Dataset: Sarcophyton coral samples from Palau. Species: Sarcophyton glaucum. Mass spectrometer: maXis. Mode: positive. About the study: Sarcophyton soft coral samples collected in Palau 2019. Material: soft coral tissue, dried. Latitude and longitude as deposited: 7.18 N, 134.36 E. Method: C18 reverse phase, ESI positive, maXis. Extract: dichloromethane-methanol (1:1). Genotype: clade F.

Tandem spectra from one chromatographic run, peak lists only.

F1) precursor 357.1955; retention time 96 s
93.043:1 131.063:1 143.065:1 145.081:1 155.067:1 159.097:1 167.066:1 173.077:1 183.098:1 197.116:2 198.121:1 209.115:1 215.128:1 337.166:1 339.185:26 340.188:5 355.179:5 357.195:100

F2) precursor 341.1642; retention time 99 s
84.931:10 91.027:11 93.042:11 119.059:7 121.077:11 131.065:10 133.078:22 135.042:9 159.096:10 173.113:12 185.115:10 230.175:34 231.176:10 234.130:13 285.204:9 313.186:8 339.186:23 341.162:100

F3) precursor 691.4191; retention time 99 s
339.184:3 355.180:17 356.184:4 357.196:100 358.199:22 359.202:3

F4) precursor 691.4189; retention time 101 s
339.184:5 355.180:29 356.183:8 357.196:100 358.199:23 359.205:3

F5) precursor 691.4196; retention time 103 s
337.169:2 339.185:13 340.189:4 355.180:25 356.185:6 357.196:100 358.199:24 359.205:4 361.230:2 373.189:2

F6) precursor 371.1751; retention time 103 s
58.930:11 81.041:8 145.080:11 149.077:7 157.080:8 168.059:7 171.096:7 198.090:7 205.065:9 241.105:10 267.164:7 313.171:9 323.214:7 337.170:20 338.169:8 355.182:32 369.158:11 371.172:100

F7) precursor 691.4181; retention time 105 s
339.185:13 340.189:5 341.163:7 341.198:5 355.181:15 356.182:3 357.196:100 358.200:21 359.208:6 361.224:3 371.176:2 373.193:4 387.172:2

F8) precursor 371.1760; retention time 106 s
100.945:21 133.078:8 161.072:8 205.068:17 215.090:11 241.108:8 243.926:11 293.177:8 307.980:12 313.932:8 327.682:8 329.947:8 337.168:32 355.180:52 355.945:14 369.158:21 369.194:8 371.177:100

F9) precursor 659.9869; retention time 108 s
325.203:13 326.207:6 327.223:10 328.220:4 339.186:22 340.186:9 341.166:20 341.201:29 342.203:10 343.208:6 345.235:6 355.181:30 357.196:100 358.199:19 359.212:9 361.227:9 602.024:7 622.027:5

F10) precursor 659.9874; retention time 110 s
325.206:14 326.204:4 327.217:6 339.187:24 340.190:6 341.201:64 342.205:11 343.209:10 344.216:4 345.225:4 355.181:28 356.181:8 357.197:100 358.201:19 359.205:12 361.226:6 362.234:4 602.021:7

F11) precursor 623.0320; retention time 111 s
269.924:4 289.932:6 290.917:4 291.926:4 331.945:10 351.952:7 353.948:4 393.964:19 413.972:12 415.967:10 455.984:15 457.981:5 475.990:19 477.985:30 540.004:83 541.006:10 558.016:26 623.031:100

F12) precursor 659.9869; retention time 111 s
325.205:10 326.207:8 327.224:22 331.144:9 339.187:31 340.187:9 341.199:43 342.203:13 343.153:6 343.181:6 343.215:14 355.179:53 355.216:6 356.184:17 357.194:100 358.201:20 602.028:9 622.035:6

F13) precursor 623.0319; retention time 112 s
269.926:4 289.932:5 291.929:4 331.945:11 351.952:7 353.948:4 393.965:19 413.970:10 415.967:10 455.983:18 457.978:6 475.991:19 477.986:33 540.004:88 541.006:10 558.015:26 623.032:100

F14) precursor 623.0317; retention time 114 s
289.932:4 291.928:4 329.947:4 331.945:9 351.953:6 353.948:4 393.964:17 413.971:9 415.967:11 455.983:14 457.979:4 475.990:16 477.986:29 478.987:4 540.004:83 541.009:9 558.015:24 623.031:100

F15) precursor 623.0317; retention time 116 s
289.932:5 331.945:9 351.952:7 353.946:4 393.965:18 395.960:4 413.972:10 415.967:10 455.983:15 457.980:4 475.990:18 477.986:31 540.004:83 541.006:9 558.015:27 623.031:100

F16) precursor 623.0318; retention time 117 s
269.926:4 289.932:6 311.939:4 331.944:10 351.952:8 353.948:5 393.965:21 395.961:5 413.971:12 415.968:12 455.984:16 457.979:5 475.990:19 477.985:34 540.005:86 541.007:10 558.015:29 623.032:100

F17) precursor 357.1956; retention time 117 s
107.059:2 129.045:2 133.077:2 157.081:2 173.075:2 173.113:1 177.068:3 185.114:2 195.098:2 197.119:2 281.147:2 337.167:7 338.175:3 339.182:17 340.186:2 341.194:3 355.180:29 357.195:100

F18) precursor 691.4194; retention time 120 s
339.184:3 355.179:22 356.182:4 357.195:100 358.199:22 359.205:5 373.193:4

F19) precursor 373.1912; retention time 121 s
119.060:4 133.079:3 145.080:5 147.062:4 156.072:4 157.079:3 159.096:5 213.147:4 247.917:6 297.144:4 297.191:4 311.937:4 331.939:4 355.179:38 356.186:8 371.177:18 371.219:4 373.189:100

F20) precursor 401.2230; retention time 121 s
115.938:1 133.949:2 185.116:1 194.922:1 199.095:1 207.046:1 220.922:1 247.918:2 262.908:1 333.946:1 339.188:3 340.185:1 341.201:21 342.203:4 371.963:1 385.197:1 399.205:3 401.224:100

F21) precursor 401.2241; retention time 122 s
74.902:1 95.058:1 115.936:3 133.948:2 139.049:1 145.079:1 198.895:1 227.126:1 247.920:1 336.979:1 339.183:2 341.200:18 342.202:2 345.171:1 385.189:1 393.960:1 399.208:5 401.224:100

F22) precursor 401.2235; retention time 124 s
90.949:1 115.934:1 133.947:1 157.082:1 197.114:1 215.123:1 339.185:3 340.185:1 341.199:16 342.203:2 357.196:1 385.194:1 399.209:7 401.223:100

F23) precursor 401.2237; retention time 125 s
109.039:1 115.934:1 133.948:2 157.082:1 339.186:5 340.188:2 341.200:20 342.204:4 345.157:1 359.210:1 360.216:1 375.171:1 399.209:14 401.224:100

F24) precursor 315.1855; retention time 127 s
93.043:60 105.043:88 119.061:100 131.062:90 133.079:58 143.064:61 145.080:69 147.096:71 155.064:71 157.082:63 159.061:53 159.096:56 161.076:56 169.082:72 173.078:49 181.084:70 183.099:70 197.115:51

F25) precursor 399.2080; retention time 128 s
115.935:1 133.946:1 198.169:1 339.184:19 340.189:4 341.198:3 399.208:100

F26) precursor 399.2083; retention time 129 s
115.935:1 198.169:1 339.185:18 340.189:4 341.195:2 399.208:100

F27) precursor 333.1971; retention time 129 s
131.062:82 143.065:61 145.080:74 155.065:77 157.080:100 159.096:62 161.076:58 169.082:75 171.098:51 173.078:57 175.094:49 181.082:79 183.099:51 187.094:67 195.101:49 199.095:58 211.131:73 221.117:58

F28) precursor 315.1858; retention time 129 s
105.044:77 107.061:52 119.061:87 131.062:57 133.078:100 143.064:73 145.080:81 147.095:61 155.065:61 157.080:79 159.097:65 161.075:55 169.082:72 171.097:59 183.099:50 197.115:63 201.111:50 211.132:49

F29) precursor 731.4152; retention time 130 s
311.187:3 355.180:100 356.183:23 357.194:14 358.200:2 399.208:50 400.212:10 401.222:6

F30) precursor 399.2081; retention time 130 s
115.936:1 339.184:18 340.187:4 341.199:2 399.208:100

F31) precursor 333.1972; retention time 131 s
105.044:75 107.059:67 111.056:81 119.061:61 133.078:71 143.064:90 145.080:60 149.075:57 157.079:81 159.059:59 159.097:100 161.076:75 171.098:71 181.083:59 187.094:63 189.109:59 211.132:75 315.184:83

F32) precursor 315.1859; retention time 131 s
105.043:84 107.060:71 119.062:81 131.062:89 133.077:73 143.064:70 145.079:100 147.096:72 155.064:57 157.080:99 159.060:58 159.095:63 161.076:58 169.081:76 183.099:59 195.099:64 197.116:57 215.127:58

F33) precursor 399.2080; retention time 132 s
93.044:1 115.935:2 119.058:1 131.062:1 133.948:1 155.065:1 197.114:1 198.167:1 211.133:1 215.123:1 339.185:19 340.185:2 341.162:1 341.198:3 357.196:1 359.176:1 373.962:1 399.208:100

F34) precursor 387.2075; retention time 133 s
84.931:2 147.098:2 219.085:2 274.093:2 309.147:2 311.107:2 325.205:3 331.145:3 339.182:30 340.186:3 341.172:2 355.182:2 357.196:6 359.187:3 371.211:3 385.157:2 385.192:4 387.207:100

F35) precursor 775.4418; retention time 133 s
157.063:2 296.125:4 339.181:4 355.181:4 356.183:4 371.180:2 373.186:2 387.207:6 388.212:2 389.192:2 389.226:6 399.207:100 400.210:27 401.221:17 402.223:4 403.215:2 413.189:3 429.191:3

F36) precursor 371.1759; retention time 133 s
100.944:8 118.957:5 145.080:5 146.047:9 159.096:4 198.084:33 213.072:5 230.079:7 243.118:3 296.128:100 297.132:13 339.149:5 353.161:4 355.175:4 355.948:6 369.167:4 369.314:4 371.174:24

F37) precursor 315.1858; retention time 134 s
105.044:64 107.061:55 119.062:91 131.062:69 133.079:62 145.080:100 147.095:56 155.065:52 157.080:87 159.097:80 163.092:57 169.083:61 171.099:58 173.112:52 183.098:66 195.100:56 197.116:49 209.117:51

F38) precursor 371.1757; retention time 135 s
119.061:6 133.039:6 146.049:9 157.081:7 198.085:44 203.086:9 211.094:5 243.921:4 247.921:6 296.127:100 297.129:14 313.174:5 343.171:5 353.162:5 355.178:23 355.947:5 369.161:9 371.177:49

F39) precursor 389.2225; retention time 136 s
100.945:5 133.077:6 143.062:4 209.120:6 211.123:5 225.059:5 339.185:55 340.187:15 341.172:7 355.183:5 357.194:28 359.178:11 360.184:4 369.201:5 371.214:9 387.174:14 387.208:44 389.224:100

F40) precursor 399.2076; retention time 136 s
83.021:6 115.936:12 131.063:5 133.948:6 145.078:4 194.917:4 213.112:4 240.135:4 244.113:4 339.184:24 340.195:4 341.158:5 341.200:6 355.178:8 357.194:4 367.144:10 379.166:3 399.208:100

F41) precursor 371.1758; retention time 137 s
79.024:6 81.043:6 107.062:7 119.063:10 147.057:8 157.081:11 198.084:9 211.133:6 271.921:6 296.127:27 297.135:6 313.132:6 337.170:7 353.163:8 355.178:27 369.159:9 369.186:8 371.174:100

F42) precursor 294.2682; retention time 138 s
81.042:7 85.037:9 95.058:6 105.044:9 107.060:5 109.075:5 113.072:3 119.062:11 121.077:5 123.092:5 133.078:6 135.094:3 147.095:6 161.112:24 162.116:4 175.130:5 217.180:7 294.269:100

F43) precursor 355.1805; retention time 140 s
105.047:5 119.062:6 121.077:6 131.061:8 143.066:10 145.078:7 157.082:6 171.098:5 173.115:6 183.097:6 205.037:5 220.922:7 337.168:24 339.185:39 340.187:6 353.158:10 353.204:12 355.179:100

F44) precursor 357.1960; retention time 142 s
145.078:9 155.068:6 157.081:9 159.094:8 173.112:4 175.098:5 178.064:6 195.100:4 201.118:4 223.129:5 253.183:5 337.166:4 339.185:35 340.185:7 341.173:4 341.199:11 355.180:43 357.195:100

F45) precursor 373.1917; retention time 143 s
107.059:7 119.061:7 145.079:13 169.080:8 173.079:7 175.090:7 197.116:9 205.067:7 211.132:7 217.109:7 297.135:7 353.168:7 355.179:28 355.950:8 356.182:8 357.196:37 371.175:100 373.190:75

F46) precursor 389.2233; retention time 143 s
121.042:2 133.081:4 145.042:4 161.039:3 163.057:3 295.160:3 313.170:4 339.184:77 340.188:11 357.194:36 358.197:8 359.175:2 359.211:3 371.169:3 371.208:4 387.170:7 387.209:18 389.222:100

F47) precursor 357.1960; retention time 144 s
105.046:5 109.080:6 121.042:4 145.079:8 147.095:4 157.080:6 159.093:5 169.081:6 171.100:7 197.116:6 215.126:4 329.193:4 337.168:5 339.183:90 340.192:22 341.201:18 355.180:28 357.196:100

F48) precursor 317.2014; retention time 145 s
93.042:42 105.044:90 107.059:61 119.062:76 121.078:53 131.063:69 133.078:100 143.064:48 145.080:82 147.095:67 155.064:50 157.081:73 159.097:85 169.081:51 171.098:41 173.113:44 183.099:56 197.116:69

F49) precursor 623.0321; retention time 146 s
289.932:5 290.917:4 331.945:9 351.953:7 353.945:4 393.964:19 413.971:13 415.966:11 455.983:16 457.978:5 475.990:18 477.986:30 540.004:89 541.008:10 558.016:26 623.032:100

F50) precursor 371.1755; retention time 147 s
119.061:10 143.064:8 145.079:13 155.065:9 159.096:11 171.099:13 183.099:11 290.059:8 297.983:10 307.986:8 327.149:8 337.167:8 341.159:8 353.166:14 355.181:27 369.161:10 369.317:14 371.176:100

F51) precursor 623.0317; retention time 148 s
269.925:4 289.932:5 290.916:4 331.945:9 351.952:8 353.948:4 373.957:4 393.964:18 413.972:12 415.967:11 455.983:16 457.981:5 475.990:19 477.985:33 540.004:85 541.007:10 558.016:25 623.032:100

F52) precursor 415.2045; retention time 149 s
201.071:3 337.170:18 339.181:7 353.165:8 355.180:55 356.183:14 357.136:3 357.197:12 358.193:3 359.209:5 373.166:5 385.192:4 389.167:4 395.212:7 396.213:4 413.191:10 413.228:8 415.203:100

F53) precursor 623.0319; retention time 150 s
269.925:5 289.934:7 331.945:11 351.951:8 393.964:19 395.959:4 413.972:13 415.967:12 455.983:18 457.979:5 475.990:21 477.985:33 478.983:4 540.004:86 541.006:11 558.016:29 559.017:4 623.032:100

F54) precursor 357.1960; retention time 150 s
93.042:5 107.059:5 129.051:4 131.061:7 135.097:4 143.065:5 145.079:7 157.080:5 159.094:6 183.098:6 197.122:4 321.174:4 337.167:12 339.184:79 340.187:12 341.201:37 355.181:36 357.196:100

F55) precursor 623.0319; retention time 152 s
289.932:6 331.945:10 351.952:6 393.965:17 413.972:11 415.968:10 455.985:15 457.979:4 475.990:15 477.986:27 540.005:78 541.007:9 558.016:26 559.018:4 623.032:100

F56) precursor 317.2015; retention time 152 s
93.042:72 105.044:86 107.060:67 119.062:73 121.078:66 131.063:80 133.079:89 143.064:80 145.080:85 147.095:94 155.065:52 157.081:80 159.060:58 159.097:100 171.098:58 183.099:63 197.115:65 201.109:48

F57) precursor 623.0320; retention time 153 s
269.926:4 289.932:6 290.916:4 331.945:9 351.953:7 393.964:20 413.971:11 415.967:12 455.983:16 457.980:6 475.990:19 477.986:33 478.984:4 540.004:85 541.006:10 558.016:29 559.021:4 623.032:100

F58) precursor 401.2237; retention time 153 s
115.934:2 117.046:2 129.047:1 131.062:3 133.950:1 145.079:1 187.095:1 339.151:4 339.185:5 340.155:1 340.191:2 341.200:15 342.207:2 359.214:1 385.192:1 399.175:4 399.208:12 401.223:100

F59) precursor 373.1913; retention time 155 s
105.044:4 107.059:5 131.062:6 143.062:5 145.080:5 149.075:4 159.061:5 229.907:5 247.920:5 267.164:4 297.135:5 311.188:4 339.188:6 353.164:4 355.181:14 356.188:5 371.174:100 373.191:96

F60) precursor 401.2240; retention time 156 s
115.937:2 133.948:5 327.151:2 339.150:3 339.184:29 340.191:8 341.198:7 342.201:2 355.184:2 357.162:2 385.195:3 399.207:100 401.221:35

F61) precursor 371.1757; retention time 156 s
100.944:3 123.058:2 131.062:3 133.038:2 143.066:3 203.090:2 247.917:2 271.921:2 272.091:5 287.108:3 297.136:2 313.133:3 329.166:3 353.161:2 355.178:12 369.158:5 369.321:3 371.175:100

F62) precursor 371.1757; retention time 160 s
119.061:4 135.092:3 143.065:3 145.079:8 157.081:3 159.099:3 163.054:5 247.922:4 296.126:4 313.132:6 327.181:5 353.164:20 354.167:3 355.179:7 369.162:3 369.192:4 369.320:8 371.175:100

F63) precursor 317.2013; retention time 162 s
93.043:56 105.044:90 107.059:66 119.060:97 131.062:85 133.078:75 143.063:74 145.080:79 147.096:75 157.081:88 159.061:47 159.097:100 169.082:66 171.098:76 173.114:64 181.081:49 183.099:57 197.116:78

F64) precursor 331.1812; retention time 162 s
105.044:25 107.060:35 119.062:22 131.062:53 133.079:40 135.058:100 143.064:34 145.079:33 149.074:32 157.082:22 159.098:20 163.092:26 169.083:19 171.098:17 175.093:17 183.099:21 197.115:18 331.182:29

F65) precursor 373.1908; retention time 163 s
93.043:4 105.044:6 117.045:3 119.061:4 133.078:4 143.064:4 145.080:4 149.075:4 173.080:3 183.098:5 187.094:4 197.115:4 353.165:4 355.178:17 356.182:3 357.190:4 371.173:24 373.192:100

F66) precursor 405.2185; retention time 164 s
119.061:12 161.112:11 177.072:16 187.092:15 189.073:13 219.084:49 311.187:12 329.201:21 330.200:11 345.158:31 357.194:16 359.177:11 373.191:100 374.199:16 385.199:12 402.216:16 403.205:45 405.218:39

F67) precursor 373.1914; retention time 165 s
107.062:5 109.038:3 131.063:5 133.078:6 142.057:4 145.080:10 151.094:3 155.069:4 157.080:3 159.098:4 165.071:3 171.097:5 195.101:4 197.118:5 247.922:6 355.181:19 371.175:11 373.191:100

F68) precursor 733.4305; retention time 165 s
339.183:3 355.180:17 356.182:4 357.195:20 358.199:5 359.211:8 399.208:100 400.212:25 401.221:11 402.226:2 415.201:3

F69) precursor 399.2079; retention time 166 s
81.039:1 115.935:1 119.062:1 131.064:1 133.080:1 143.064:1 145.079:1 157.080:1 159.095:1 171.098:1 183.099:1 243.121:1 303.149:2 339.185:10 340.186:2 341.200:3 399.208:100

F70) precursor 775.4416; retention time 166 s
399.208:100 400.212:22 401.223:24 402.226:4 415.201:5

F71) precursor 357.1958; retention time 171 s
93.042:1 119.062:1 131.063:1 145.080:1 147.098:1 157.082:1 169.081:1 171.098:1 209.116:1 211.093:1 311.187:1 329.204:1 337.167:3 339.183:11 340.186:2 341.198:2 355.178:11 357.196:100

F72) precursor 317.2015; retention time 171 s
93.042:60 105.044:70 107.060:75 119.061:83 121.077:67 131.063:84 133.079:88 143.063:80 145.079:92 147.096:87 155.065:59 157.081:96 159.097:100 169.082:74 171.098:73 173.114:55 183.098:69 197.116:79

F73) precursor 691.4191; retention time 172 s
355.180:11 356.184:4 357.196:100 358.199:22 359.207:5

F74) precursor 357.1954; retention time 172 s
91.028:1 119.061:1 133.078:1 143.064:1 145.079:1 147.096:1 159.095:1 197.118:1 311.190:1 329.204:1 337.169:9 338.175:3 339.185:8 340.188:2 341.199:3 355.180:33 357.195:100
